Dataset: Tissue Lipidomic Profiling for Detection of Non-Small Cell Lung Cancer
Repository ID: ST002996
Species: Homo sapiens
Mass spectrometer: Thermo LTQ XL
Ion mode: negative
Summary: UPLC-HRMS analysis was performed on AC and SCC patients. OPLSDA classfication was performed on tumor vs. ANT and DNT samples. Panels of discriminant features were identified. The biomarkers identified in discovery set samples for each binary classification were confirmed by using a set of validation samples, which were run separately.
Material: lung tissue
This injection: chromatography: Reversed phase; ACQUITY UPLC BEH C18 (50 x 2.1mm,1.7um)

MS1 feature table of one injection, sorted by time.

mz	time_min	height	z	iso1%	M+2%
810.4912	2.12	1.7e6	1	51	-
844.4969	2.12	1.5e6	-	-	-
846.5120	2.12	1.5e6	1	45	-
801.4925	2.12	1.5e6	-	-	-
802.4913	2.12	1.3e6	-	-	-
293.1749	2.12	1.3e6	1	21	-
830.5168	2.12	1.2e6	1	51	-
826.4865	2.12	1.2e6	1	40	-
265.1472	2.12	1.1e6	-	-	-
800.4710	2.12	1.1e6	-	-	-
862.5073	2.12	7.3e5	-	-	-
792.4805	2.12	6.4e5	-	-	-
626.3818	2.12	6.2e5	1	36	-
447.3471	2.12	6.1e5	1	40	-
768.4807	2.14	4.3e6	1	44	-
796.5114	2.14	1.7e6	1	50	-
139.0055	2.18	6.4e5	-	-	-
505.3344	2.20	3.9e6	1	32	6
465.3033	2.21	1.7e8	1	29	4
834.5486	2.21	7.9e5	1	57	18
961.6791	2.23	9.4e5	1	85	22
481.2980	2.23	8.2e5	1	28	-
531.3444	2.25	1.8e6	1	36	30
465.3304	2.25	8.0e5	-	-	-
133.9980	2.25	7.5e5	-	-	-
126.9034	2.25	6.8e5	-	-	-
832.5330	2.27	7.5e5	-	-	-
145.9981	2.37	5.8e5	-	-	-
495.3141	2.45	9.7e5	1	32	-
479.3190	2.49	1.1e6	1	29	4
580.3611	2.55	5.9e5	-	-	-
112.9839	2.57	3.3e6	-	-	-
112.9839	2.66	3.3e6	-	-	-
509.3292	2.68	8.2e5	1	30	4
591.3893	2.72	8.9e5	1	34	8
443.2465	2.80	2.3e6	1	30	10
112.9839	2.82	3.2e6	-	-	-
165.0395	2.96	1.3e6	1	3	8
729.1770	2.98	7.1e5	1	68	54
493.3348	3.04	2.2e6	1	33	4
